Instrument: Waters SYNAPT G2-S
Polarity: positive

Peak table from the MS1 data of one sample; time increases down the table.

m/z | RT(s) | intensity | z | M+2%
262.854 | 9 | 3.1e2 | - | -
250.953 | 11 | 2.8e2 | - | -
295.835 | 11 | 2.0e2 | - | -
196.909 | 11 | 1.8e2 | - | -
262.860 | 13 | 1.4e2 | - | -
157.999 | 13 | 9.7e1 | - | -
159.952 | 13 | 8.1e1 | - | -
392.821 | 16 | 2.0e2 | - | -
140.064 | 16 | 1.3e2 | - | -
194.932 | 16 | 1.2e2 | - | -
195.944 | 16 | 1.2e2 | - | -
173.074 | 17 | 2.4e2 | - | -
270.887 | 17 | 1.1e2 | - | -
302.078 | 17 | 1.1e2 | - | -
77.031 | 18 | 1.6e2 | - | -
149.017 | 18 | 1.4e2 | - | -
111.084 | 18 | 1.2e2 | - | -
103.949 | 19 | 1.8e2 | - | -
192.934 | 21 | 3.7e2 | - | -
131.923 | 21 | 3.6e2 | - | -
140.997 | 21 | 2.6e2 | - | -
296.905 | 21 | 2.4e2 | - | -
185.884 | 21 | 1.9e2 | - | -
99.962 | 21 | 1.5e2 | - | -
217.898 | 21 | 1.3e2 | - | -
309.932 | 21 | 1.0e2 | - | -
414.274 | 21 | 8.5e1 | - | -
142.956 | 22 | 3.9e2 | - | -
166.953 | 22 | 2.4e2 | - | -
192.144 | 22 | 1.4e2 | - | -
163.033 | 22 | 6.0e1 | - | -
114.958 | 23 | 3.4e2 | - | -
197.125 | 23 | 1.8e2 | - | -
194.948 | 23 | 8.3e1 | - | -
167.911 | 25 | 3.0e2 | - | -
209.976 | 25 | 1.4e2 | - | -
157.997 | 25 | 2.0e2 | - | -
161.091 | 25 | 1.8e2 | - | -
118.079 | 25 | 1.6e2 | - | -
101.958 | 25 | 1.4e2 | - | -
189.933 | 25 | 1.3e2 | - | -
127.949 | 25 | 1.2e2 | - | -
170.922 | 25 | 9.9e1 | - | -
284.294 | 28 | 2.4e2 | - | -
140.957 | 28 | 2.2e2 | - | -
99.961 | 28 | 1.7e2 | - | -
191.915 | 28 | 1.5e2 | - | -
273.887 | 28 | 1.3e2 | - | -
78.978 | 28 | 8.8e1 | - | -
208.939 | 29 | 3.2e2 | - | -
262.857 | 29 | 2.2e2 | - | -
141.928 | 30 | 2.0e2 | - | -
170.092 | 31 | 1.2e2 | - | -
168.949 | 31 | 9.9e1 | - | -
241.879 | 33 | 2.0e2 | - | -
115.958 | 33 | 1.2e2 | - | -
270.902 | 33 | 7.3e1 | - | -
204.110 | 34 | 1.9e2 | - | -
135.986 | 34 | 1.5e2 | - | -
183.108 | 35 | 2.8e2 | - | -
246.863 | 35 | 1.7e2 | - | -
112.969 | 35 | 1.5e2 | - | -
155.969 | 35 | 1.1e2 | - | -
181.926 | 36 | 3.2e2 | - | -
98.963 | 36 | 2.9e2 | - | -
172.127 | 36 | 1.2e2 | - | -
179.059 | 36 | 9.5e1 | - | -
177.124 | 38 | 1.1e2 | - | -
258.886 | 40 | 2.4e2 | - | -
191.912 | 40 | 1.1e2 | - | -
133.922 | 40 | 8.5e1 | - | -
140.063 | 41 | 1.7e2 | - | -
303.885 | 41 | 1.3e2 | - | -
121.966 | 41 | 8.8e1 | - | -
293.106 | 41 | 8.7e1 | - | -
140.954 | 43 | 1.7e2 | - | -
86.945 | 43 | 1.4e2 | - | -
136.069 | 44 | 9.6e1 | - | -
182.957 | 45 | 3.8e2 | - | -
145.029 | 45 | 2.4e2 | - | -
149.017 | 45 | 2.3e2 | - | -
214.912 | 45 | 2.3e2 | - | -
250.951 | 45 | 1.7e2 | - | -
302.078 | 45 | 1.1e2 | - | -
357.843 | 45 | 1.0e2 | - | -
98.961 | 46 | 3.7e2 | - | -
101.958 | 46 | 1.2e2 | - | -
214.138 | 47 | 2.4e2 | - | -
229.138 | 47 | 2.0e2 | - | -
131.076 | 47 | 1.2e2 | - | -
142.953 | 47 | 1.1e2 | - | -
281.097 | 47 | 8.9e1 | - | -
309.184 | 48 | 1.7e2 | - | -
209.978 | 48 | 1.7e2 | - | -
181.981 | 48 | 1.1e2 | - | -
156.884 | 48 | 9.0e1 | - | -
413.272 | 50 | 2.2e2 | - | -
218.928 | 50 | 1.7e2 | - | -
56.935 | 50 | 1.4e2 | - | -
163.107 | 50 | 1.0e2 | - | -
91.047 | 50 | 8.2e1 | - | -
139.957 | 52 | 2.7e2 | - | -
105.026 | 52 | 2.0e2 | - | -
173.865 | 52 | 1.0e2 | - | -
200.141 | 54 | 4.2e2 | - | -
429.248 | 54 | 3.5e2 | - | -
161.006 | 54 | 2.7e2 | - | -
241.882 | 54 | 2.3e2 | - | -
97.953 | 54 | 1.2e2 | - | -
199.175 | 54 | 1.0e2 | - | -
213.117 | 54 | 7.5e1 | - | -
100.949 | 54 | 4.4e2 | - | -
218.864 | 54 | 1.2e2 | - | -
312.327 | 55 | 3.6e2 | - | -
173.074 | 55 | 2.0e2 | - | -
127.950 | 55 | 1.9e2 | - | -
157.998 | 55 | 1.2e2 | - | -
111.085 | 55 | 1.0e2 | - | -
184.880 | 57 | 2.9e2 | - | -
214.916 | 57 | 2.5e2 | - | -
177.122 | 58 | 1.3e2 | - | -
114.965 | 59 | 3.9e2 | - | -
258.887 | 59 | 3.0e2 | - | -
184.989 | 59 | 2.5e2 | - | -
130.001 | 59 | 2.2e2 | - | -
192.142 | 59 | 1.8e2 | - | -
199.179 | 59 | 1.5e2 | - | -
296.910 | 59 | 1.2e2 | - | -
217.857 | 59 | 1.2e2 | - | -
178.905 | 59 | 1.2e2 | - | -
103.949 | 59 | 1.2e2 | - | -
307.861 | 59 | 1.1e2 | - | -
158.955 | 60 | 1.4e2 | - | -
262.855 | 60 | 1.3e2 | - | -
284.237 | 60 | 1.3e2 | - | -
114.959 | 61 | 3.1e2 | - | -
126.980 | 61 | 2.6e2 | - | -
135.074 | 61 | 1.2e2 | - | -
331.846 | 61 | 5.8e1 | - | -
111.960 | 62 | 3.6e2 | - | -
246.860 | 62 | 3.3e2 | - | -
193.926 | 62 | 2.1e2 | - | -
105.026 | 62 | 1.2e2 | - | -
383.263 | 62 | 8.8e1 | - | -
100.925 | 65 | 2.3e2 | - | -
109.962 | 65 | 2.1e2 | - | -
259.886 | 65 | 9.9e1 | - | -
258.884 | 67 | 2.1e2 | - | -
161.093 | 67 | 1.1e2 | - | -
95.966 | 68 | 4.0e2 | - | -
94.958 | 68 | 2.7e2 | - | -
172.129 | 68 | 2.4e2 | - | -
317.052 | 68 | 9.1e1 | - | -
181.927 | 69 | 3.4e2 | - | -
284.295 | 69 | 3.2e2 | - | -
187.121 | 69 | 2.2e2 | - | -
140.996 | 69 | 1.9e2 | - | -
142.953 | 69 | 1.8e2 | - | -
213.885 | 69 | 1.5e2 | - | -
384.272 | 69 | 1.0e2 | - | -
242.888 | 69 | 7.3e1 | - | -
98.963 | 70 | 2.9e2 | - | -
125.981 | 70 | 2.8e2 | - | -
201.880 | 70 | 2.5e2 | - | -
126.980 | 70 | 1.7e2 | - | -
122.053 | 70 | 1.4e2 | - | -
192.155 | 71 | 3.2e2 | - | -
293.107 | 71 | 1.7e2 | - | -
163.033 | 71 | 1.5e2 | - | -
199.176 | 71 | 1.4e2 | - | -
101.933 | 71 | 7.0e1 | - | -
183.020 | 73 | 3.9e2 | - | -
114.059 | 73 | 1.9e2 | - | -
181.103 | 73 | 1.8e2 | - | -
164.122 | 73 | 1.5e2 | - | -
119.079 | 73 | 1.2e2 | - | -
134.937 | 74 | 3.4e2 | - | -
268.913 | 74 | 2.7e2 | - | -
138.958 | 74 | 1.9e2 | - | -
208.937 | 74 | 1.5e2 | - | -
295.836 | 74 | 1.4e2 | - | -
131.074 | 74 | 1.3e2 | - | -
309.937 | 74 | 1.2e2 | - | -
78.977 | 74 | 1.0e2 | - | -
251.910 | 74 | 9.2e1 | - | -
234.861 | 74 | 6.7e1 | - | -
100.949 | 75 | 3.0e2 | - | -
124.966 | 75 | 2.3e2 | - | -
166.989 | 75 | 2.0e2 | - | -
262.858 | 75 | 1.3e2 | - | -
157.997 | 75 | 8.3e1 | - | -
268.909 | 77 | 3.6e2 | - | -
116.971 | 77 | 1.8e2 | - | -
245.894 | 77 | 1.5e2 | - | -
166.951 | 77 | 1.3e2 | - | -
192.933 | 77 | 1.3e2 | - | -
151.917 | 79 | 2.0e2 | - | -
112.966 | 79 | 9.0e1 | - | -
131.924 | 80 | 4.2e2 | - | -
137.958 | 80 | 3.7e2 | - | -
139.959 | 80 | 2.5e2 | - | -
222.955 | 80 | 1.8e2 | - | -
140.062 | 80 | 1.7e2 | - | -
96.965 | 80 | 1.3e2 | - | -
429.246 | 81 | 1.9e2 | - | -
91.047 | 81 | 1.5e2 | - | -
328.879 | 81 | 9.4e1 | - | -
138.986 | 81 | 6.5e1 | - | -
140.955 | 81 | 1.5e2 | - | -
200.141 | 83 | 4.5e2 | - | -
170.974 | 83 | 2.9e2 | - | -
174.144 | 83 | 2.4e2 | - | -
118.079 | 83 | 2.3e2 | - | -
150.907 | 83 | 2.0e2 | - | -
194.935 | 83 | 1.8e2 | - | -
207.982 | 83 | 1.6e2 | - | -
167.913 | 83 | 9.8e1 | - | -
154.976 | 84 | 3.1e2 | - | -
192.140 | 84 | 1.3e2 | - | -
176.979 | 85 | 2.0e2 | - | -
309.940 | 85 | 1.7e2 | - | -
413.271 | 85 | 1.6e2 | - | -
312.327 | 85 | 1.2e2 | - | -
173.071 | 85 | 1.0e2 | - | -
70.934 | 86 | 2.1e2 | - | -
284.236 | 86 | 1.8e2 | - | -
232.942 | 86 | 1.1e2 | - | -
158.956 | 86 | 1.1e2 | - | -
97.953 | 86 | 9.1e1 | - | -
223.902 | 87 | 2.1e2 | - | -
138.965 | 87 | 1.9e2 | - | -
161.090 | 87 | 1.6e2 | - | -
86.945 | 87 | 1.6e2 | - | -
156.956 | 87 | 1.4e2 | - | -
201.882 | 87 | 1.4e2 | - | -
154.985 | 87 | 1.0e2 | - | -
222.956 | 87 | 9.9e1 | - | -
195.943 | 87 | 9.7e1 | - | -
275.884 | 87 | 9.5e1 | - | -
250.952 | 87 | 9.1e1 | - | -
171.970 | 87 | 8.7e1 | - | -
151.916 | 88 | 3.4e2 | - | -
116.968 | 88 | 3.0e2 | - | -
99.962 | 88 | 1.9e2 | - | -
199.175 | 88 | 1.6e2 | - | -
130.961 | 88 | 1.1e2 | - | -
219.894 | 88 | 1.1e2 | - | -
96.931 | 88 | 8.6e1 | - | -
209.924 | 90 | 4.7e2 | - | -
241.881 | 90 | 2.6e2 | - | -
114.978 | 90 | 2.2e2 | - | -
191.913 | 90 | 1.4e2 | - | -
127.949 | 90 | 1.1e2 | - | -
114.959 | 91 | 4.9e2 | - | -
78.978 | 91 | 2.1e2 | - | -
138.983 | 92 | 2.1e2 | - | -
177.125 | 92 | 1.5e2 | - | -
116.022 | 92 | 1.2e2 | - | -
173.074 | 94 | 2.0e2 | - | -
213.883 | 94 | 1.1e2 | - | -
181.929 | 95 | 2.3e2 | - | -
161.005 | 95 | 1.9e2 | - | -
384.270 | 95 | 1.3e2 | - | -
268.911 | 96 | 4.1e2 | - | -
114.956 | 96 | 3.0e2 | - | -
94.958 | 96 | 2.3e2 | - | -
193.917 | 96 | 1.4e2 | - | -
246.860 | 97 | 2.1e2 | - | -
130.002 | 97 | 1.6e2 | - | -
172.969 | 97 | 1.1e2 | - | -
86.011 | 97 | 9.1e1 | - | -
170.092 | 99 | 1.9e2 | - | -
92.993 | 99 | 1.5e2 | - | -
181.102 | 99 | 1.4e2 | - | -
149.018 | 100 | 2.4e2 | - | -
122.053 | 100 | 1.1e2 | - | -
195.908 | 100 | 4.1e2 | - | -
176.979 | 100 | 1.3e2 | - | -
279.861 | 100 | 1.3e2 | - | -
100.950 | 103 | 3.6e2 | - | -
125.979 | 103 | 2.6e2 | - | -
109.962 | 103 | 1.2e2 | - | -
89.933 | 103 | 1.1e2 | - | -
207.980 | 103 | 1.0e2 | - | -
140.989 | 103 | 9.5e1 | - | -
96.930 | 103 | 6.9e1 | - | -
172.128 | 104 | 2.7e2 | - | -
120.005 | 104 | 1.7e2 | - | -
139.958 | 104 | 1.3e2 | - | -
260.935 | 104 | 1.3e2 | - | -
218.925 | 105 | 1.6e2 | - | -
143.975 | 105 | 6.2e1 | - | -
140.961 | 106 | 3.9e2 | - | -
102.006 | 106 | 2.5e2 | - | -
284.237 | 106 | 2.0e2 | - | -
219.053 | 106 | 1.8e2 | - | -
135.074 | 106 | 1.2e2 | - | -
159.111 | 106 | 8.1e1 | - | -
140.062 | 107 | 9.7e1 | - | -
181.927 | 108 | 2.7e2 | - | -
193.924 | 108 | 2.5e2 | - | -
116.969 | 109 | 2.8e2 | - | -
105.026 | 110 | 2.4e2 | - | -
214.138 | 110 | 2.0e2 | - | -
143.952 | 110 | 1.5e2 | - | -
179.060 | 110 | 1.4e2 | - | -
223.904 | 110 | 1.4e2 | - | -
101.957 | 110 | 1.2e2 | - | -
112.949 | 110 | 1.1e2 | - | -
112.961 | 110 | 9.4e1 | - | -
126.965 | 111 | 3.2e2 | - | -
209.925 | 111 | 3.1e2 | - | -
197.122 | 111 | 2.3e2 | - | -
281.100 | 111 | 1.7e2 | - | -
229.140 | 111 | 1.6e2 | - | -
204.110 | 111 | 1.0e2 | - | -
170.971 | 112 | 3.9e2 | - | -
134.935 | 112 | 3.0e2 | - | -
190.928 | 112 | 2.6e2 | - | -
176.980 | 112 | 2.1e2 | - | -
284.296 | 112 | 1.4e2 | - | -
93.967 | 112 | 1.1e2 | - | -
195.906 | 113 | 4.2e2 | - | -
133.920 | 113 | 1.6e2 | - | -
135.984 | 113 | 1.3e2 | - | -
273.887 | 113 | 1.2e2 | - | -
191.938 | 115 | 3.2e2 | - | -
92.959 | 115 | 1.7e2 | - | -
116.022 | 115 | 1.4e2 | - | -
429.250 | 115 | 1.2e2 | - | -
171.143 | 116 | 4.3e2 | - | -
104.001 | 116 | 4.0e2 | - | -
156.036 | 116 | 3.9e2 | - | -
110.002 | 116 | 1.2e2 | - | -
312.327 | 117 | 2.0e2 | - | -
177.121 | 117 | 1.7e2 | - | -
383.267 | 117 | 7.4e1 | - | -
194.113 | 119 | 3.0e2 | - | -
162.931 | 119 | 1.7e2 | - | -
114.964 | 119 | 1.7e2 | - | -
171.146 | 120 | 3.4e2 | - | -
170.092 | 120 | 1.7e2 | - | -
101.957 | 120 | 1.2e2 | - | -
195.997 | 120 | 9.9e1 | - | -
272.879 | 121 | 1.7e2 | - | -
140.062 | 121 | 1.6e2 | - | -
213.883 | 121 | 1.3e2 | - | -
149.017 | 122 | 3.7e2 | - | -
95.966 | 122 | 2.8e2 | - | -
130.959 | 122 | 2.0e2 | - | -
209.976 | 122 | 1.8e2 | - | -
241.882 | 122 | 1.8e2 | - | -
138.959 | 122 | 1.4e2 | - | -
222.125 | 122 | 1.2e2 | - | -
151.916 | 123 | 2.6e2 | - | -
140.086 | 123 | 1.5e2 | - | -
368.273 | 123 | 1.2e2 | - | -
98.978 | 123 | 1.1e2 | - | -
250.898 | 123 | 9.4e1 | - | -
176.978 | 123 | 1.7e2 | - | -
166.953 | 123 | 1.6e2 | - | -
140.961 | 125 | 2.6e2 | - | -
204.107 | 125 | 1.3e2 | - | -
144.985 | 125 | 1.2e2 | - | -
98.963 | 126 | 2.6e2 | - | -
284.235 | 126 | 1.6e2 | - | -
218.864 | 126 | 1.4e2 | - | -
383.263 | 126 | 1.2e2 | - | -
279.865 | 128 | 1.9e2 | - | -
78.977 | 128 | 1.6e2 | - | -
270.905 | 128 | 8.5e1 | - | -
133.920 | 129 | 1.8e2 | - | -
138.983 | 129 | 9.5e1 | - | -
156.883 | 129 | 8.7e1 | - | -
246.858 | 130 | 2.2e2 | - | -
187.122 | 130 | 1.9e2 | - | -
154.985 | 130 | 1.8e2 | - | -
229.138 | 130 | 1.8e2 | - | -
204.114 | 130 | 1.7e2 | - | -
141.931 | 130 | 1.6e2 | - | -
90.969 | 130 | 1.2e2 | - | -
91.047 | 130 | 8.5e1 | - | -
195.908 | 131 | 3.2e2 | - | -
181.928 | 131 | 2.5e2 | - | -
218.925 | 131 | 2.2e2 | - | -
192.141 | 131 | 2.1e2 | - | -
219.932 | 131 | 1.9e2 | - | -
250.953 | 131 | 1.8e2 | - | -
301.072 | 131 | 1.8e2 | - | -
172.969 | 131 | 1.6e2 | - | -
131.075 | 131 | 9.0e1 | - | -
183.108 | 132 | 3.2e2 | - | -
118.080 | 132 | 1.7e2 | - | -
241.880 | 132 | 1.3e2 | - | -
131.997 | 133 | 1.1e2 | - | -
111.962 | 133 | 2.5e2 | - | -
190.927 | 133 | 2.1e2 | - | -
201.883 | 133 | 2.0e2 | - | -
149.018 | 133 | 2.0e2 | - | -
176.981 | 133 | 1.6e2 | - | -
